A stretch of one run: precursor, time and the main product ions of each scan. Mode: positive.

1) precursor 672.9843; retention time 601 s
669.944 100
669.441 74
157.124 37
670.442 23
215.165 21
87.045 19
216.925 17
175.137 16
117.093 14
115.077 12
352.843 12
646.937 11

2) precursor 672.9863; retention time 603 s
669.943 100
157.126 85
669.443 75
670.443 41
87.047 37
670.952 34
215.171 25
444.780 23
117.094 22
371.244 22
652.461 22
99.084 21
177.126 20
671.477 15

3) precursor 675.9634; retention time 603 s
675.964 100
157.125 21
115.079 7
652.455 6
215.172 4
652.956 4
99.083 4
452.806 3
371.249 3

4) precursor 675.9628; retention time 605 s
675.965 100
157.124 20
652.957 7
371.252 7
652.456 7
99.081 6
429.289 4
215.165 4
158.129 3
631.410 3
357.282 3

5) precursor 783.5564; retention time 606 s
87.045 100
203.132 41
117.095 14
417.259 12
145.089 12
783.548 11
261.173 9
200.126 9
762.522 9
175.134 8
475.300 7
341.202 7
158.968 6
233.178 6

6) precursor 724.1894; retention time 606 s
87.045 100
117.092 52
505.343 39
467.321 35
203.131 32
157.127 28
226.957 28
99.082 27
447.308 25
200.124 23
438.298 22
563.382 18
475.299 18
496.340 17

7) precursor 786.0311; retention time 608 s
786.032 100
87.046 29
203.133 8
200.124 5
417.259 3
117.094 3
145.089 3
341.199 3
783.895 3
261.175 3
762.527 3
783.558 3
763.023 2
783.052 2

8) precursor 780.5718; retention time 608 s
87.046 100
203.132 42
261.173 17
233.182 16
117.094 15
319.216 13
145.089 13
175.136 11
229.151 9
200.127 9
765.509 8
341.196 7
157.125 7
81.033 7

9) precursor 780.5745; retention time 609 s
87.046 100
203.132 23
175.137 12
261.175 11
145.088 11
117.093 11
200.126 10
229.147 9
233.179 7
591.380 7
341.197 7
417.246 7
359.207 6
88.049 6

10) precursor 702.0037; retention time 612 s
698.965 100
157.126 89
698.468 87
226.955 85
699.472 50
699.976 32
158.970 28
99.083 19
681.477 18
681.971 17
87.045 17
117.093 16
355.082 14
233.175 13

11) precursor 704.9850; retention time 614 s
704.985 100
157.127 16
226.957 12
99.083 6
681.475 5
681.973 4
215.169 4
115.077 3
411.277 3
117.092 3
429.287 3
675.476 3
362.933 2
177.123 2

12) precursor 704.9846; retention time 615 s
704.984 100
226.956 20
157.126 14
681.480 7
177.123 6
99.084 5
87.046 5
158.967 5
362.931 4
681.986 4
356.082 4
107.970 4
429.339 3
371.250 3

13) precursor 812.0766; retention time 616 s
87.045 100
203.133 52
117.096 24
261.175 17
175.136 17
200.127 17
233.177 16
417.256 15
145.087 13
229.147 12
457.290 10
792.053 9
88.050 8
226.961 8

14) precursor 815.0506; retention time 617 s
815.051 100
87.046 22
203.131 9
200.125 6
812.577 4
145.089 4
261.177 4
417.252 3
813.076 2
812.076 2
341.200 2
707.467 2
475.296 2
319.214 2

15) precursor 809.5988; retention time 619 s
87.046 100
203.132 48
117.094 15
261.176 14
145.088 14
175.137 12
319.217 12
200.124 11
233.180 10
204.135 9
229.147 9
591.382 9
806.554 7
417.257 7

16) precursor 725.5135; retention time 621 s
725.509 100
594.514 26
117.092 24
87.047 20
679.474 18
157.127 17
621.431 16
409.273 15
438.304 15
175.138 14
505.344 13
226.957 13
389.262 13
496.337 12

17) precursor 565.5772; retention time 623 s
310.317 100
282.286 99
311.320 27
226.956 26
327.343 24
299.313 22
283.288 20
158.968 18
281.301 16
309.332 12
565.575 9
562.332 8
90.978 8
563.391 6

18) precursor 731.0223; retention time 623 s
594.516 100
727.989 99
727.484 86
728.486 58
157.126 57
595.523 40
728.983 28
117.094 24
215.167 22
226.953 20
233.180 19
115.078 19
99.083 16
729.514 16

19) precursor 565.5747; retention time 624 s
282.285 100
310.317 90
299.312 24
158.967 21
226.956 21
327.343 20
311.319 20
283.287 19
309.335 18
281.302 15
90.977 12
565.571 9
328.349 8
563.378 6

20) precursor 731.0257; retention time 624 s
727.484 100
727.988 96
594.520 71
728.489 53
157.126 49
226.957 39
595.521 29
87.045 26
117.094 24
215.169 24
728.991 20
710.505 15
99.083 15
371.258 15

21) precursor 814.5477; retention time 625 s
814.552 100
87.046 25
203.133 6
812.573 5
200.128 4
733.503 4
226.958 4
81.033 4
117.095 3
417.252 3
157.130 3
233.179 2
812.086 2
258.169 2

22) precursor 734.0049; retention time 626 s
734.006 100
226.958 24
157.125 19
158.967 8
595.530 6
594.515 5
429.289 5
371.249 5
710.503 5
206.145 5
216.928 4
87.047 4
177.122 4
215.166 3

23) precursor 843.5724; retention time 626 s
843.571 100
87.046 32
203.133 14
200.124 7
841.590 4
841.098 4
145.089 3
261.174 3
417.257 3
258.173 3
99.083 3
229.146 3
88.050 2
226.953 2

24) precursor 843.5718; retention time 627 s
843.572 100
87.046 25
203.133 9
841.097 6
145.087 4
200.124 4
261.175 4
841.589 3
117.094 2
229.145 2
157.126 2
533.341 2
233.179 2
417.249 2

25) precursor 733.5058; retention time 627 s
733.503 100
226.957 18
157.125 12
87.045 7
731.526 5
215.169 5
99.081 5
177.120 5
158.967 4
429.282 4
487.341 4
711.009 3
710.502 3
90.976 3

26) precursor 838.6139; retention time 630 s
87.046 100
203.132 38
261.175 17
226.957 17
145.090 17
200.125 16
175.135 14
319.220 13
233.180 11
475.304 11
417.251 10
229.144 9
117.090 8
359.214 8

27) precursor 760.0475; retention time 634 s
757.005 100
756.509 77
157.125 56
757.508 48
226.957 31
216.928 19
87.046 15
99.083 14
758.522 14
215.168 13
758.012 13
739.533 11
158.966 9
389.299 9

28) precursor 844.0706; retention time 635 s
844.073 100
87.046 23
203.131 8
841.593 7
200.126 6
821.074 4
145.090 4
475.291 3
229.148 3
842.076 3
341.207 3
841.250 3
216.926 3
261.176 3

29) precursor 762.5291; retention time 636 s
762.525 100
157.125 23
226.956 11
99.084 7
744.172 5
177.121 5
216.925 5
87.046 5
158.965 5
352.908 4
206.143 4
115.079 4
739.533 3
759.532 3

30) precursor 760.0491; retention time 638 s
757.006 100
756.506 89
757.512 85
157.126 77
226.955 45
216.927 22
158.969 20
218.920 19
758.014 17
115.078 16
99.084 16
352.902 15
117.094 14
90.978 13

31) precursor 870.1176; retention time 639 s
87.046 100
203.134 58
200.126 24
870.110 18
261.173 17
117.094 16
145.089 15
226.958 14
175.137 14
157.125 13
233.178 11
204.136 10
341.200 9
158.968 9

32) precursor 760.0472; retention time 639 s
757.012 100
756.509 97
757.518 63
758.018 39
226.955 35
157.126 31
216.924 24
727.993 14
218.925 13
99.084 12
429.286 8
294.943 8

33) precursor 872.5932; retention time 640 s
872.592 100
87.046 20
203.131 10
870.115 7
870.621 4
200.125 4
145.089 4
261.175 4
417.258 3
229.147 2
81.033 2
226.955 2
319.218 2
475.295 2

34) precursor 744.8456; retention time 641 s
744.853 100
87.046 43
117.093 14
438.302 13
203.129 13
578.511 12
200.125 12
417.249 10
216.930 10
729.165 9
157.125 8
579.524 8
447.302 8
737.511 8

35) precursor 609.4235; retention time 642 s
609.425 100
310.316 12
200.956 10
588.397 10
117.094 9
505.335 8
87.041 8
282.289 8
606.397 7
389.255 6
438.299 6
563.377 5
281.302 5
429.286 5

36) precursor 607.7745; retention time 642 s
604.419 100
200.956 77
87.046 62
605.399 55
226.957 40
216.930 37
282.282 32
505.343 31
409.276 31
447.299 29
233.178 28
117.095 27
605.313 26
310.318 26

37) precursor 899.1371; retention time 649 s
87.045 100
309.283 45
203.133 41
200.126 36
229.148 33
117.092 31
145.089 28
899.130 28
261.176 22
175.136 21
226.955 21
319.220 17
258.170 16
99.083 15

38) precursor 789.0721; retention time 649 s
785.524 100
786.028 99
786.530 61
157.124 49
226.955 48
787.033 28
99.080 22
87.045 19
158.967 18
115.078 17
175.137 17
756.993 17
787.531 14
233.181 14

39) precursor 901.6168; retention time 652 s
901.614 100
87.045 24
203.132 11
899.640 8
200.126 7
899.977 7
309.282 6
226.956 5
899.136 4
145.088 4
261.176 4
229.145 4
117.094 3
417.252 3

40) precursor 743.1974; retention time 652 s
87.046 100
496.339 80
175.136 80
447.296 66
186.128 63
117.092 62
216.928 62
505.340 62
389.253 60
467.315 59
737.520 59
438.297 57
409.272 51
467.817 51

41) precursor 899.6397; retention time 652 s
87.046 100
309.284 49
203.131 48
899.639 36
200.125 28
226.956 27
261.171 15
117.094 14
157.125 14
145.087 12
229.146 11
233.182 11
362.930 11
310.287 10

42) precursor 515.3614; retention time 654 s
515.363 100
158.966 13
90.979 7
226.956 5
107.969 5

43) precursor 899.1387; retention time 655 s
309.285 100
87.045 81
226.957 75
203.133 75
200.126 38
899.132 32
158.967 31
475.297 26
261.177 26
420.894 24
417.229 23
233.181 22
258.164 21
591.382 17

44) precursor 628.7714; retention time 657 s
628.771 100
226.953 10
158.967 10
218.924 9
621.421 7
505.336 6
331.218 5
117.093 4
380.252 4
447.306 4
496.335 4
563.376 4
216.926 4
389.261 3

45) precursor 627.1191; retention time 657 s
226.956 100
216.928 75
158.967 53
447.301 32
624.047 26
563.391 25
117.093 25
218.924 25
621.415 24
90.978 23
467.316 23
409.275 22
175.135 21
371.246 18

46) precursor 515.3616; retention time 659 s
515.362 100
158.967 11
107.968 10
184.895 7
90.977 6
226.955 5
243.948 5
469.325 5
128.957 4

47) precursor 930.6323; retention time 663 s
930.633 100
87.046 21
203.131 15
928.151 7
200.126 7
226.957 6
309.283 5
229.145 4
145.086 3
319.216 3
928.651 3
417.251 3
287.188 3
117.092 3

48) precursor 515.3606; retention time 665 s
515.363 100
158.966 12
90.977 6
107.968 6
243.944 6
226.953 5
175.037 5
469.317 4
175.959 4

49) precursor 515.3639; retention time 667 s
515.362 100
90.977 8
107.967 8
176.068 8
158.972 6
226.955 5
469.325 5
184.891 5

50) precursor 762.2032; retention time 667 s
226.955 100
87.046 64
216.926 53
203.130 39
200.125 34
352.901 32
158.968 25
99.083 23
117.091 21
748.525 20
175.134 20
233.176 19
229.144 18
420.897 16

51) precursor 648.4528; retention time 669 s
648.450 100
646.429 19
158.965 14
226.954 14
646.944 12
216.924 10
117.093 8
380.251 7
438.296 7
389.255 7
563.379 5
90.979 4
99.083 4
505.341 4

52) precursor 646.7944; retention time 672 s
87.045 100
447.294 84
158.967 79
216.927 73
621.413 58
226.958 57
409.282 57
467.310 50
505.341 48
389.253 47
351.230 44
429.294 44
115.076 42
313.205 42

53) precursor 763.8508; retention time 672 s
763.853 100
87.045 22
226.957 21
158.966 14
203.131 12
200.127 11
218.926 8
216.925 7
81.033 6
423.767 5
467.309 5
88.051 5
362.933 5
313.203 5

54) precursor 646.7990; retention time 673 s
87.045 100
447.299 83
389.257 81
525.355 59
409.777 55
438.792 54
632.105 51
496.830 50
438.297 47
621.429 46
313.210 45
622.427 42
505.341 42
226.961 40

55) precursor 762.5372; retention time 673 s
226.955 100
87.044 58
216.926 42
203.132 36
158.966 29
200.126 29
99.081 18
175.136 18
417.253 17
475.303 17
352.905 16
727.476 16
294.947 15
117.091 15

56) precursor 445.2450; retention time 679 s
445.248 100
443.341 23
399.236 22
400.247 10
90.978 8
341.203 6
175.037 5
443.298 5

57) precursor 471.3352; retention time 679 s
471.336 100
468.544 5

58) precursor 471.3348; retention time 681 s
471.334 100
468.542 7
73.028 5

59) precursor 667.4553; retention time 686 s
667.456 100
226.953 25
158.965 24
87.045 19
117.091 6
606.547 6
447.301 6
200.125 5
90.979 5
175.137 5
203.130 4
651.435 4
608.556 4
607.554 4

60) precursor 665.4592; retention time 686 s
226.954 100
87.045 53
158.966 46
117.091 21
563.383 20
175.136 14
607.548 14
447.284 13
359.209 12
200.121 12
665.460 12
312.300 12
467.314 12
90.976 11

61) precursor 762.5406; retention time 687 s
226.956 100
438.296 43
87.046 37
447.297 35
505.348 30
216.924 30
233.175 29
525.857 26
409.274 25
496.329 24
99.082 24
380.253 23
554.382 22
81.033 21

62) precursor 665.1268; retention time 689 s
226.954 100
87.045 95
158.966 77
203.131 36
200.125 30
389.256 29
651.779 29
90.979 24
467.316 23
621.426 22
417.250 21
359.212 20
447.302 19
117.092 18

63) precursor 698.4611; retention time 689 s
698.460 100
226.954 71
158.966 30
87.045 18
675.961 8
696.135 7
218.926 7
90.976 7
675.457 6
696.229 6
362.925 6
695.466 5
696.819 5

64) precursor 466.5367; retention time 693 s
466.540 100
158.965 5
184.895 4

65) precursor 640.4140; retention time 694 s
640.414 100
87.045 15
226.959 10
158.966 7
216.925 6
617.412 5

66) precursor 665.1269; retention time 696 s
226.954 100
158.965 47
447.297 40
495.272 39
87.045 31
496.334 31
438.292 28
551.332 25
563.380 24
117.091 23
467.313 21
505.341 20
389.258 19
233.176 18

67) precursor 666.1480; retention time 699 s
226.954 100
158.967 41
87.044 19
447.290 15
90.978 13
496.335 12
409.269 11
621.424 11
495.276 10
525.350 10
389.251 10
467.316 9
496.840 9
203.130 8

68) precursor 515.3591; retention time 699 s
515.357 100
90.978 12
158.964 12
176.068 9
243.941 8
175.036 7
226.952 6
469.321 4

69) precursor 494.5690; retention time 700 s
494.569 100
158.966 29
90.977 28
226.953 18
162.997 3

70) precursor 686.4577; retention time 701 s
686.457 100
87.045 16
667.795 9
667.458 6
683.453 5
226.952 5
671.464 4
671.120 4
591.368 4
649.415 4
203.129 4
423.270 4
158.966 3
668.135 3

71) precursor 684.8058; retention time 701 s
87.045 100
226.954 68
671.119 51
158.964 36
203.131 33
200.120 27
319.213 21
216.924 19
261.170 19
276.954 18
258.168 18

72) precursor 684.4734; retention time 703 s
87.045 100
117.092 43
200.123 36
226.953 35
671.112 33
475.287 26
261.178 25
243.942 24
671.458 23
229.145 23
457.275 23
417.249 22
670.784 22
423.270 21

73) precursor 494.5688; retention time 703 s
494.569 100
158.964 23
90.977 16
226.955 13
222.975 4

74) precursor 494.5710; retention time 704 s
494.569 100
90.977 25
158.966 21
226.953 14
242.285 3
222.984 3

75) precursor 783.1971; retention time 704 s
783.198 100
87.045 27
226.954 14
203.128 13
417.250 9
764.194 8
779.519 6
780.528 6
781.539 6
768.202 6
200.127 5
767.872 5
764.877 5
229.148 5

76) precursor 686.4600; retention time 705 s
686.458 100
87.045 10
203.129 6
671.126 5
117.091 4
226.951 4
683.438 3
670.786 3
261.173 3
684.450 3
417.249 3
667.800 3
667.463 3
145.086 3

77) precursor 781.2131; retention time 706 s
226.954 100
87.047 66
117.093 51
203.129 48
200.125 47
779.523 47
417.250 43
158.966 30
778.514 27
258.165 27
768.192 24
341.199 23
399.234 20
175.139 19

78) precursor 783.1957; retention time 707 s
783.196 100
226.954 18
87.045 17
203.128 13
200.122 12
145.088 7
763.853 6
261.171 6
779.524 6
764.540 5
475.290 5
780.531 5
341.197 4
117.090 4

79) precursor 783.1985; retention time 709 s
783.196 100
87.045 12
226.952 11
203.128 9
200.124 8
81.032 8
158.964 7
229.144 7
779.527 7
767.873 5
780.524 5
764.203 5
764.868 4
417.253 4

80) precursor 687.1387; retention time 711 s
687.139 100
87.044 9
447.295 7
685.444 6
563.382 6
438.293 5
409.778 5
226.952 4
467.312 4
409.275 4
175.134 4
671.123 4
380.245 4
117.089 4

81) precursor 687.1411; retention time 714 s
687.140 100
438.292 4
389.254 4
175.133 4
496.334 4
447.292 4
87.045 4
226.955 3
505.337 3
438.789 3
117.093 3
679.465 3
621.423 3
685.446 3

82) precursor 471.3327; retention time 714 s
471.332 100
135.004 9
184.889 5

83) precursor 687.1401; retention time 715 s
687.141 100
438.289 6
505.337 6
679.463 5
621.423 5
496.330 5
409.263 5
389.255 5
467.310 5
447.295 5
226.955 5
351.223 4
685.432 4
496.844 4

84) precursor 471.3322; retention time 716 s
471.331 100
468.551 6
158.970 4

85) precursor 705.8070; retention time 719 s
705.804 100
226.953 55
87.045 15
686.810 12
158.965 12
203.130 9
362.929 8
294.942 8
687.139 5
341.197 4
200.124 4
690.130 4
90.976 3
258.164 3

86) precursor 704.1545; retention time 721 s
226.953 100
87.044 28
158.965 23
200.123 18
90.978 11
203.130 10
362.930 10
690.467 8
690.138 8
229.143 8
430.911 8
690.812 7
294.940 6
81.032 6

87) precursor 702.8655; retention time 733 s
226.952 100
158.965 26
362.928 17
90.977 8
430.915 7
294.938 5
227.958 4

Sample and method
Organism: Mus musculus
Acquired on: maXis
Preparation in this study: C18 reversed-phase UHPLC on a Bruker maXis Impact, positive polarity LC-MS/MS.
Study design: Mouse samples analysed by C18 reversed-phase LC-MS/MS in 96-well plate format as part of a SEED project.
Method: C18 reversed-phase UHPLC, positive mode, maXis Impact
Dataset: SEED - select analysis files
Accession: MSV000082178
